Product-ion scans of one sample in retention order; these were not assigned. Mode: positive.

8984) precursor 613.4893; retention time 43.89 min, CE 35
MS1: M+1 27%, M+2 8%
<peaks>
595.4122 , 100
521.5310 , 50
539.4819 , 27
503.3334 , 21
335.2279 , 10
489.4687 , 10
577.4380 , 9
557.5217 , 9
337.3058 , 8
529.4299 , 8
515.4260 , 8
333.3002 , 7
241.2949 , 7
559.3867 , 6
475.4226 , 6
448.3278 , 6
437.2914 , 5
485.3729 , 5
543.4821 , 5
397.4381 , 5
517.3051 , 5
487.4286 , 5
</peaks>

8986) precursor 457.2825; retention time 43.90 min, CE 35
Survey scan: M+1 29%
<peaks>
369.1512 , 100
197.0159 , 76
285.0879 , 51
350.8851 , 9
280.9778 , 7
215.1802 , 6
267.0355 , 3
155.1683 , 3
</peaks>

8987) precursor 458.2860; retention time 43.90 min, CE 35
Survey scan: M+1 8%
<peaks>
370.2676 , 100
196.9894 , 51
286.0977 , 47
198.0536 , 33
285.1681 , 31
369.3657 , 28
351.9471 , 6
215.1008 , 5
282.2221 , 5
132.0990 , 4
216.1363 , 3
131.1239 , 3
137.0399 , 2
155.0074 , 2
</peaks>

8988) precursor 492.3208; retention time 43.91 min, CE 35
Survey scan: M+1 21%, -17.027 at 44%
<peaks>
456.6573 , 100
474.2727 , 57
381.0766 , 54
285.1624 , 40
400.3026 , 29
464.7518 , 21
199.1488 , 16
386.9082 , 12
471.7556 , 10
443.1908 , 9
375.4218 , 8
320.2954 , 7
197.1091 , 7
263.2832 , 7
368.9144 , 6
436.1487 , 6
280.2013 , 5
347.9754 , 5
382.3885 , 5
227.2131 , 5
421.3895 , 4
457.3778 , 4
</peaks>

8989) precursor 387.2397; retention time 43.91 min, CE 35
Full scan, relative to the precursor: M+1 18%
<peaks>
299.2158 , 100
369.2357 , 86
215.2087 , 48
127.0595 , 13
197.0707 , 7
281.1536 , 5
155.1914 , 4
137.1367 , 4
</peaks>

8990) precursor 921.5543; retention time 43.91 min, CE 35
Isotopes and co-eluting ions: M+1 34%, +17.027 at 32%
<peaks>
643.3395 , 100
886.7112 , 43
903.8068 , 42
853.9775 , 40
678.3506 , 38
889.4947 , 35
902.9875 , 32
885.3218 , 26
647.2141 , 23
633.5320 , 22
634.9017 , 20
833.1343 , 18
331.3466 , 18
583.1786 , 16
529.5328 , 16
695.5583 , 15
570.6526 , 14
849.5460 , 12
669.5839 , 11
757.5319 , 11
546.6264 , 10
482.9435 , 9
</peaks>

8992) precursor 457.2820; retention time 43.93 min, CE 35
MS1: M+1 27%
<peaks>
369.1250 , 100
197.0444 , 81
285.1116 , 62
351.0081 , 11
215.1465 , 8
281.1230 , 7
266.8346 , 4
155.1691 , 3
131.0904 , 2
</peaks>

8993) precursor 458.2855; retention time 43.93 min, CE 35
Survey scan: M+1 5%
<peaks>
370.1727 , 100
196.9588 , 48
286.2009 , 33
198.0485 , 31
285.1178 , 31
369.2227 , 18
282.1279 , 9
351.9954 , 8
215.1711 , 4
350.9939 , 4
280.9026 , 4
216.0419 , 3
449.2107 , 2
</peaks>

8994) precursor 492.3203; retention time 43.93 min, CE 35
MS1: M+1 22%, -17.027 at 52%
<peaks>
456.8647 , 100
381.3596 , 31
474.5683 , 18
425.2315 , 16
259.1822 , 14
285.3485 , 13
218.2372 , 12
215.0765 , 12
243.0807 , 11
244.9869 , 8
170.1748 , 7
304.9074 , 7
155.1656 , 6
296.0073 , 5
210.1310 , 5
400.2369 , 5
394.3957 , 4
345.3055 , 4
421.3760 , 4
382.2899 , 3
418.5068 , 3
304.0773 , 2
</peaks>

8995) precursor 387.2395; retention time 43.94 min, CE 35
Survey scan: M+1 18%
<peaks>
299.2241 , 100
369.1314 , 70
215.1013 , 53
127.0762 , 12
197.0522 , 5
155.0150 , 4
281.0941 , 4
</peaks>

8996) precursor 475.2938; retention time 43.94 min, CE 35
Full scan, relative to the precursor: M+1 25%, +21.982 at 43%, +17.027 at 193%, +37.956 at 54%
<peaks>
457.5099 , 100
222.0779 , 69
467.3898 , 36
194.9719 , 33
325.3060 , 32
225.2792 , 19
439.3936 , 19
365.3802 , 16
265.1848 , 15
339.0563 , 15
447.3578 , 14
405.2166 , 13
247.1593 , 7
285.1226 , 7
227.2078 , 6
</peaks>

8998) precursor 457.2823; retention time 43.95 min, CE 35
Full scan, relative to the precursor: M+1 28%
<peaks>
369.1795 , 100
197.0656 , 76
285.1843 , 67
350.8768 , 12
281.0755 , 8
215.0986 , 6
131.0316 , 3
266.9420 , 3
</peaks>

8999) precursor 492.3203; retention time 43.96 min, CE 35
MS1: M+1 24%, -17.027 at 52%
<peaks>
456.9726 , 100
456.3609 , 22
285.0454 , 6
474.2368 , 4
474.9851 , 2
386.9714 , 2
</peaks>

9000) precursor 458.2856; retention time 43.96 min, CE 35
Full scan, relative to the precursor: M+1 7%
<peaks>
370.1098 , 100
197.0297 , 48
286.1735 , 45
198.1139 , 38
285.1342 , 31
369.1038 , 16
352.0833 , 7
281.2575 , 7
282.2882 , 6
215.9869 , 2
215.0650 , 2
156.1826 , 2
351.1949 , 2
</peaks>

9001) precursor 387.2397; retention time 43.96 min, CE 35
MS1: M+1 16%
<peaks>
299.1860 , 100
369.1224 , 78
215.0425 , 49
127.1003 , 8
281.1317 , 5
197.1139 , 4
137.0486 , 3
</peaks>

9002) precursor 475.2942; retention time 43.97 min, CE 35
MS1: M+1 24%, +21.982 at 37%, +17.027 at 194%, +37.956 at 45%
<peaks>
457.3619 , 100
467.2803 , 40
195.1436 , 36
396.3059 , 28
369.1708 , 17
433.3770 , 15
379.1828 , 15
443.0643 , 14
401.4667 , 13
365.3412 , 11
167.1311 , 11
458.5008 , 9
285.2870 , 9
431.4615 , 8
222.0367 , 7
372.3345 , 6
353.4097 , 6
322.0783 , 6
382.9518 , 4
215.1121 , 4
304.1995 , 3
331.1232 , 2
</peaks>

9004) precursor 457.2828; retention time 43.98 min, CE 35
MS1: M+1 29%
<peaks>
369.1407 , 100
196.9536 , 71
285.1070 , 61
350.9287 , 12
215.1490 , 7
281.1713 , 6
267.0433 , 3
131.1388 , 3
155.1681 , 2
</peaks>

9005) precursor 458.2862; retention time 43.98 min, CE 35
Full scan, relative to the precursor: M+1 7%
<peaks>
370.1124 , 100
197.0146 , 53
286.0990 , 41
198.0579 , 33
285.1479 , 27
369.3377 , 25
352.0353 , 11
281.9633 , 9
215.1255 , 5
216.1339 , 5
351.4053 , 4
137.1581 , 3
427.1134 , 3
280.9754 , 3
350.7995 , 3
</peaks>

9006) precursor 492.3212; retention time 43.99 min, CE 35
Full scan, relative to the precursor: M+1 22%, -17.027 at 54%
<peaks>
457.0491 , 100
456.4366 , 16
285.1225 , 6
381.3295 , 3
474.4618 , 3
386.9579 , 2
</peaks>

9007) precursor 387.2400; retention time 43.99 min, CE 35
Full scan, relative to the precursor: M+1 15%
<peaks>
299.1977 , 100
369.1791 , 70
215.1482 , 47
127.1096 , 11
197.0464 , 6
281.3094 , 3
155.1674 , 3
</peaks>

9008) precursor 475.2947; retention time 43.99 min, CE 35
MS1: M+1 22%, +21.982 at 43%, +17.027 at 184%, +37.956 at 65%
<peaks>
457.6790 , 100
365.0928 , 62
447.2641 , 60
195.1393 , 54
415.4044 , 53
375.0647 , 42
251.8858 , 40
351.6536 , 35
222.2153 , 33
466.8307 , 26
438.9389 , 19
241.2793 , 14
223.0802 , 13
385.4157 , 13
249.1330 , 12
236.1255 , 6
204.0421 , 6
383.7750 , 6
238.9828 , 5
166.0773 , 4
</peaks>

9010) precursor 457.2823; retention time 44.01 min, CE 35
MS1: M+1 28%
<peaks>
369.1445 , 100
197.0855 , 71
285.0833 , 55
350.9506 , 14
281.0530 , 8
215.1412 , 6
266.9384 , 3
131.1287 , 3
155.0842 , 3
</peaks>

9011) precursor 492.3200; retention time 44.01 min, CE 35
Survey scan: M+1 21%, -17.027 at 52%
<peaks>
456.9345 , 100
243.0886 , 8
285.1571 , 8
474.5078 , 7
381.1707 , 6
199.1036 , 5
421.3427 , 4
443.0325 , 3
434.7314 , 3
418.4758 , 3
369.2588 , 3
233.0957 , 3
294.0460 , 2
352.3041 , 2
</peaks>

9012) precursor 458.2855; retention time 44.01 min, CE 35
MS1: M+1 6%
<peaks>
370.1801 , 100
196.9838 , 48
286.1390 , 40
285.1524 , 38
198.0420 , 36
369.3297 , 28
351.9526 , 8
427.3102 , 7
215.2641 , 6
280.9807 , 4
351.0201 , 4
315.2339 , 4
282.0650 , 3
216.1997 , 2
</peaks>

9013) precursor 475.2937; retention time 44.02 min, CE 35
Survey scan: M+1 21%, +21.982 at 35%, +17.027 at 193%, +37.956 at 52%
<peaks>
195.1499 , 100
457.2266 , 76
458.3684 , 66
364.9689 , 59
415.4384 , 55
383.1395 , 55
397.7502 , 35
394.1598 , 34
439.4438 , 31
279.2760 , 20
289.1655 , 20
377.3537 , 20
433.2650 , 19
448.4565 , 18
411.4478 , 14
429.2349 , 13
285.1971 , 12
344.0324 , 12
172.9203 , 12
163.0865 , 9
205.9585 , 9
301.0307 , 8
</peaks>

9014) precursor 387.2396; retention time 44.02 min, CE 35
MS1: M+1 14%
<peaks>
299.1726 , 100
369.2462 , 69
215.0760 , 62
127.1292 , 11
197.0114 , 7
155.0842 , 4
281.1427 , 4
</peaks>

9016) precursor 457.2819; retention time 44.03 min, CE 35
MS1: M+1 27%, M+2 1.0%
<peaks>
369.2088 , 100
197.0479 , 77
285.0667 , 65
350.8411 , 12
281.0983 , 8
215.1030 , 7
131.1280 , 3
266.8350 , 3
</peaks>

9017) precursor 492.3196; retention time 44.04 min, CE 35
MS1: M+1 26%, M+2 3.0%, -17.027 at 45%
<peaks>
456.9125 , 100
456.0627 , 5
474.4752 , 3
421.3033 , 3
381.1505 , 3
285.0847 , 2
</peaks>

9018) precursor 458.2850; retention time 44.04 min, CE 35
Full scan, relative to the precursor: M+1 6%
<peaks>
370.1582 , 100
196.9923 , 59
286.1648 , 52
369.3536 , 42
198.1189 , 39
285.0888 , 37
427.2242 , 17
351.8854 , 13
282.2117 , 10
315.1932 , 8
414.3176 , 5
449.0706 , 4
281.2979 , 4
216.1257 , 3
136.9841 , 3
214.9218 , 3
350.8031 , 3
131.1061 , 3
155.1651 , 3
</peaks>

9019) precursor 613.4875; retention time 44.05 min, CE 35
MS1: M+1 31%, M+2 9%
<peaks>
595.5037 , 100
521.5242 , 46
539.4745 , 28
503.3557 , 26
448.2888 , 13
335.2742 , 10
489.4586 , 9
337.3386 , 8
543.5880 , 8
529.4456 , 8
577.4916 , 7
447.5322 , 7
355.3353 , 7
559.6030 , 6
383.3266 , 6
557.4009 , 6
475.4574 , 6
333.2850 , 5
517.3350 , 5
531.4827 , 5
461.4595 , 5
369.2646 , 5
</peaks>

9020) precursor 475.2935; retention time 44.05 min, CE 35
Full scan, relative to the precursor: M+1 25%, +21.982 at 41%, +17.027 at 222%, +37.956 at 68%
<peaks>
457.2610 , 100
439.3035 , 53
415.4304 , 50
222.1617 , 48
458.1979 , 38
336.8043 , 33
419.0397 , 31
231.1488 , 29
365.3095 , 28
194.9644 , 25
403.2101 , 22
375.7303 , 21
462.4744 , 20
317.0639 , 20
447.3016 , 18
429.4629 , 16
291.1169 , 15
167.0035 , 15
346.7906 , 15
289.2986 , 15
337.7192 , 13
466.3884 , 13
</peaks>

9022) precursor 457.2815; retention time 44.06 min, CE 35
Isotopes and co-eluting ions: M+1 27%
<peaks>
369.1766 , 100
197.0760 , 77
285.1838 , 63
350.9514 , 11
215.0981 , 8
281.1303 , 7
438.5269 , 4
155.1300 , 3
182.9641 , 3
355.1205 , 3
266.9260 , 2
439.2273 , 2
</peaks>

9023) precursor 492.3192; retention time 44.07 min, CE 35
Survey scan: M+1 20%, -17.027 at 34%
<peaks>
457.0761 , 100
456.4426 , 15
285.1136 , 8
351.9866 , 5
421.2776 , 5
474.5144 , 4
381.1937 , 2
</peaks>

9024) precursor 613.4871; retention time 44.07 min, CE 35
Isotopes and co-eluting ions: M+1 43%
<peaks>
595.4639 , 100
521.5001 , 48
539.4161 , 25
503.5358 , 20
448.2499 , 14
335.3658 , 11
337.3315 , 10
557.4114 , 10
529.4680 , 9
489.4587 , 8
515.3483 , 7
577.5333 , 7
543.3560 , 7
241.2749 , 7
531.4384 , 6
517.5158 , 5
355.2581 , 5
461.3545 , 5
475.2613 , 5
395.4609 , 5
501.3895 , 5
199.2266 , 5
</peaks>

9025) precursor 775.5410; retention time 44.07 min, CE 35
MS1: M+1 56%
<peaks>
613.3867 , 100
757.2894 , 60
739.0918 , 43
663.2395 , 33
611.6311 , 12
488.5424 , 11
697.4119 , 11
548.5097 , 10
721.3387 , 8
701.7062 , 8
553.7393 , 8
389.3971 , 7
349.6974 , 6
335.2383 , 6
626.2238 , 6
460.3941 , 6
702.8732 , 5
653.7142 , 5
757.9315 , 4
592.4142 , 4
657.9824 , 4
223.1823 , 4
</peaks>

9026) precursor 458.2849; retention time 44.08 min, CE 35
<peaks>
370.2719 , 100
427.1408 , 70
197.0026 , 56
286.1487 , 31
285.0582 , 29
369.2447 , 29
315.1869 , 27
198.0412 , 25
352.1009 , 8
183.0130 , 6
318.9464 , 5
384.2857 , 5
216.0606 , 5
440.0648 , 4
314.0810 , 4
154.8380 , 4
318.0783 , 4
268.1138 , 4
349.9780 , 4
440.6673 , 3
215.2225 , 3
356.2533 , 3
</peaks>

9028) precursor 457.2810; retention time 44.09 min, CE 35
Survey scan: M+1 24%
<peaks>
369.0994 , 100
197.0557 , 76
285.1006 , 74
183.0671 , 9
281.0846 , 9
355.1550 , 7
215.1047 , 6
351.2046 , 5
155.1959 , 4
266.9110 , 2
383.1559 , 2
131.1283 , 2
</peaks>

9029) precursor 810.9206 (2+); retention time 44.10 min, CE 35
<peaks>
736.5106 , 100
680.0537 , 52
737.3631 , 18
1164.4792 , 17
788.0689 , 17
1165.6405 , 12
666.0008 , 11
793.3564 , 10
1065.4752 , 9
722.4550 , 7
723.1313 , 6
1221.4675 , 6
727.7521 , 5
681.0063 , 5
1066.4622 , 5
1222.4960 , 4
794.2757 , 4
994.4558 , 3
789.0181 , 3
456.2821 , 3
666.8262 , 3
801.6134 , 3
</peaks>

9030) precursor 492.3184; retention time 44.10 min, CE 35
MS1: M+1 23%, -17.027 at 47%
<peaks>
457.0745 , 100
456.4541 , 22
284.9849 , 13
387.0124 , 9
474.3210 , 5
351.8617 , 4
464.4692 , 3
353.7901 , 3
215.1893 , 2
381.1573 , 2
325.2211 , 2
</peaks>

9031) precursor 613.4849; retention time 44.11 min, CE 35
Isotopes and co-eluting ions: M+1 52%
<peaks>
595.4793 , 100
521.5240 , 54
539.5159 , 30
503.4465 , 25
448.1991 , 25
335.2487 , 13
577.3882 , 12
529.4715 , 12
489.4672 , 11
337.3780 , 10
333.3265 , 8
475.4112 , 8
543.3758 , 7
557.3633 , 6
517.3162 , 6
397.3482 , 6
379.3786 , 5
501.6046 , 5
477.4783 , 5
485.3554 , 5
259.2390 , 5
515.4275 , 5
</peaks>

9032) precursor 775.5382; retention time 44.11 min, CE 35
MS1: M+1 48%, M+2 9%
<peaks>
613.5014 , 100
757.3792 , 55
702.1103 , 19
442.5131 , 17
503.5791 , 16
661.5504 , 14
721.6832 , 14
549.5746 , 11
525.3770 , 10
665.5248 , 10
611.7053 , 9
479.3502 , 9
339.3221 , 9
311.3147 , 9
514.9470 , 8
385.4021 , 8
693.4141 , 8
539.5317 , 7
667.9843 , 7
303.0886 , 7
443.4040 , 7
557.2134 , 6
</peaks>

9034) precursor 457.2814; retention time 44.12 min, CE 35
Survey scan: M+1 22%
<peaks>
369.2153 , 100
285.1263 , 69
197.0192 , 66
350.9034 , 14
183.1254 , 10
355.1640 , 10
281.1455 , 9
266.9942 , 6
215.0037 , 5
317.3040 , 3
318.2971 , 3
383.4706 , 2
</peaks>

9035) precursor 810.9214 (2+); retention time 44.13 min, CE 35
<peaks>
736.5377 , 100
680.0220 , 49
1164.4479 , 17
788.0754 , 15
722.6281 , 14
793.4427 , 11
737.4017 , 10
1065.4586 , 8
1165.4998 , 8
665.8449 , 7
1221.5356 , 7
666.5764 , 6
680.9326 , 5
727.8387 , 5
994.3239 , 5
1222.5898 , 4
1066.5327 , 4
801.6323 , 3
1166.4894 , 3
995.4263 , 2
789.0597 , 2
308.2060 , 2
</peaks>

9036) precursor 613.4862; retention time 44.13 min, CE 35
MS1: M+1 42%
<peaks>
595.4101 , 100
521.4600 , 47
539.4632 , 31
503.4388 , 21
448.3292 , 18
337.3987 , 11
489.3821 , 10
335.2756 , 8
447.7145 , 8
333.2216 , 8
529.4794 , 7
557.4021 , 7
517.5081 , 6
475.3021 , 6
259.1961 , 6
577.5144 , 6
559.4628 , 6
531.3935 , 5
341.2169 , 5
461.3536 , 5
543.4514 , 5
423.2450 , 5
</peaks>

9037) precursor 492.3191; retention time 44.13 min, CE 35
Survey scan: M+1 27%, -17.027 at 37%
<peaks>
456.8907 , 100
386.9440 , 14
285.2214 , 9
215.0896 , 7
474.4594 , 6
381.3780 , 4
373.0573 , 4
386.3395 , 3
421.2981 , 3
352.0525 , 2
</peaks>

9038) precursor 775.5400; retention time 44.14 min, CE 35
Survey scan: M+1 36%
<peaks>
613.5274 , 100
757.3873 , 57
739.3917 , 37
538.2043 , 30
753.2681 , 25
701.7720 , 19
489.1746 , 19
655.5921 , 18
663.3362 , 18
350.2730 , 16
649.8903 , 14
611.5483 , 13
494.0748 , 12
368.3680 , 12
647.4726 , 11
557.6009 , 11
284.9078 , 11
753.8721 , 9
612.3876 , 9
636.0390 , 8
431.3620 , 8
621.5102 , 8
</peaks>

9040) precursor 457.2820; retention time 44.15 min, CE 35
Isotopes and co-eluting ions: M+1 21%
<peaks>
369.0978 , 100
196.9613 , 79
285.0729 , 59
350.7957 , 17
183.1526 , 9
355.1377 , 8
281.0289 , 7
215.1159 , 6
267.0284 , 4
131.0468 , 4
383.2031 , 3
</peaks>

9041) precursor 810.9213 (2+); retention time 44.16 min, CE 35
<peaks>
736.2905 , 100
680.1079 , 94
737.0919 , 92
1164.5200 , 32
788.0789 , 31
666.0406 , 24
793.1802 , 21
1165.5376 , 18
722.4239 , 17
1065.3613 , 13
1221.4553 , 12
994.3943 , 10
1222.4501 , 10
1066.4503 , 8
723.1666 , 8
728.2823 , 7
794.1174 , 6
801.5535 , 5
727.4357 , 5
671.6703 , 5
788.8950 , 5
308.2856 , 4
</peaks>

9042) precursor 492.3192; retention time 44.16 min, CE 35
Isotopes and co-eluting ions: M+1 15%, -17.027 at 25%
<peaks>
456.8985 , 100
387.0568 , 21
285.1202 , 9
214.9972 , 7
474.3472 , 4
197.1012 , 3
327.3864 , 3
381.2624 , 2
463.8287 , 2
369.0967 , 2
</peaks>

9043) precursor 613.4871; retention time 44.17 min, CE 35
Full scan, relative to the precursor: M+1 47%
<peaks>
595.4575 , 100
521.5435 , 42
539.4927 , 27
448.2094 , 23
503.4445 , 20
335.2302 , 13
337.2675 , 11
489.4236 , 11
557.4246 , 9
517.4001 , 9
543.3608 , 7
529.3995 , 6
577.5390 , 6
475.3664 , 6
375.3475 , 6
333.2194 , 6
447.4026 , 6
515.4702 , 6
341.2713 , 5
501.4332 , 5
241.1875 , 5
571.5312 , 5
</peaks>

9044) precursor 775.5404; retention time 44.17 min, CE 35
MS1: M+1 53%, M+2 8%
<peaks>
613.5937 , 100
757.0207 , 65
488.4620 , 35
757.7999 , 31
663.4311 , 30
739.4844 , 20
701.7219 , 20
698.8671 , 15
513.4044 , 13
365.2113 , 13
351.3720 , 11
271.1125 , 11
494.8513 , 10
255.1984 , 10
746.7968 , 9
497.2633 , 8
400.7065 , 8
266.2799 , 8
659.2482 , 7
625.1307 , 6
443.0574 , 6
755.6623 , 6
</peaks>

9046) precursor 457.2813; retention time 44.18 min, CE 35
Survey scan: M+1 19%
<peaks>
369.1566 , 100
197.0139 , 69
285.1318 , 58
350.9792 , 9
281.0580 , 7
215.0803 , 7
155.0656 , 4
350.3601 , 4
355.2092 , 4
267.0032 , 3
183.1161 , 3
263.2689 , 2
</peaks>

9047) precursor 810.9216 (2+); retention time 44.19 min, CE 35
<peaks>
736.5468 , 100
679.8000 , 34
680.4249 , 28
1164.5435 , 20
788.1012 , 20
737.4260 , 13
722.5834 , 12
1065.4685 , 10
793.2014 , 10
1165.5190 , 8
665.7657 , 8
666.5425 , 7
1221.4756 , 7
794.0426 , 6
727.6321 , 5
1066.5000 , 5
994.4477 , 4
1166.5944 , 4
1222.4514 , 4
801.8137 , 4
723.5090 , 2
1163.9214 , 2
</peaks>

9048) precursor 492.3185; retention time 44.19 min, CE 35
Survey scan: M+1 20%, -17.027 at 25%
<peaks>
456.9448 , 100
386.9781 , 7
474.3093 , 7
327.3205 , 3
368.8154 , 3
215.0571 , 3
381.3036 , 2
</peaks>

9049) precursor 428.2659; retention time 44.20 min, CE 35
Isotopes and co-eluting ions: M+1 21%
<peaks>
197.1045 , 100
256.0732 , 98
186.0992 , 59
238.1576 , 59
126.0982 , 36
168.0184 , 21
150.1583 , 21
156.0786 , 5
</peaks>

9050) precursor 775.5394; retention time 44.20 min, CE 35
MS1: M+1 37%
<peaks>
613.3969 , 100
553.2524 , 18
758.3652 , 18
757.0374 , 17
757.6607 , 15
767.1073 , 14
617.7856 , 13
739.1253 , 13
632.2917 , 13
753.5268 , 11
631.4514 , 11
488.7314 , 11
695.7072 , 11
549.0638 , 10
663.5851 , 9
317.0024 , 9
351.3638 , 9
331.0999 , 8
623.2709 , 8
399.2830 , 7
448.9381 , 6
494.0906 , 6
</peaks>

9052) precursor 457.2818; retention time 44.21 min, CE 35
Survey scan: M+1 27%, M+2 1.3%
<peaks>
369.1518 , 100
197.0234 , 76
285.1838 , 55
350.7705 , 11
281.0888 , 7
215.0830 , 6
</peaks>

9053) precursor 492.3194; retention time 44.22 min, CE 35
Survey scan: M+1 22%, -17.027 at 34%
<peaks>
457.0515 , 100
456.3156 , 12
387.1216 , 6
284.9694 , 6
475.0748 , 6
474.3687 , 4
211.2078 , 2
337.1705 , 2
</peaks>

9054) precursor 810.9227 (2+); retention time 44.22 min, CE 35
<peaks>
736.2805 , 100
736.9662 , 76
679.7781 , 52
680.4629 , 43
1164.5094 , 36
666.0942 , 20
787.8289 , 18
1165.5605 , 16
788.6130 , 16
1065.4520 , 13
1221.4713 , 12
723.0536 , 12
793.2451 , 9
722.3427 , 9
994.3892 , 7
1222.6437 , 7
794.0985 , 7
1066.4011 , 7
801.4953 , 6
727.6949 , 5
538.2234 , 4
666.9380 , 3
</peaks>

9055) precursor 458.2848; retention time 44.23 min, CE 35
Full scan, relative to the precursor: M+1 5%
<peaks>
370.1902 , 100
196.9828 , 55
286.2326 , 42
198.0394 , 35
285.1559 , 32
369.2821 , 22
282.1096 , 9
351.8967 , 9
427.2305 , 8
155.1332 , 4
215.1882 , 4
281.2105 , 3
216.1984 , 3
131.0848 , 2
</peaks>

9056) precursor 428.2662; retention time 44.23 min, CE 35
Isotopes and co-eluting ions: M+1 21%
<peaks>
256.2158 , 100
197.0154 , 96
186.0622 , 63
238.1584 , 36
126.1048 , 22
150.0338 , 21
168.1405 , 20
271.1385 , 8
383.1824 , 5
156.0936 , 4
410.2926 , 3
369.3332 , 2
358.3278 , 2
</peaks>

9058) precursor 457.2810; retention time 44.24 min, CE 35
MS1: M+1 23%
<peaks>
369.1402 , 100
197.0533 , 78
285.1801 , 62
350.9291 , 15
281.0298 , 10
215.1216 , 9
155.1682 , 7
266.8682 , 4
131.1378 , 3
</peaks>

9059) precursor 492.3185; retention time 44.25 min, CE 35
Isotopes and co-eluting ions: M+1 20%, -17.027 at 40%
<peaks>
456.9823 , 100
285.1250 , 7
387.0916 , 5
433.2602 , 4
455.8097 , 3
462.4552 , 3
448.0678 , 3
410.8730 , 2
461.8172 , 2
</peaks>

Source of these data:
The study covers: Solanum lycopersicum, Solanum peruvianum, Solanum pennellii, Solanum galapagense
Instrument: LTQ-FT (Thermo Fisher Scientific)
Sample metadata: tissue: fruit; cultivar: LA0716; organism: Solanum pennellii
Dataset: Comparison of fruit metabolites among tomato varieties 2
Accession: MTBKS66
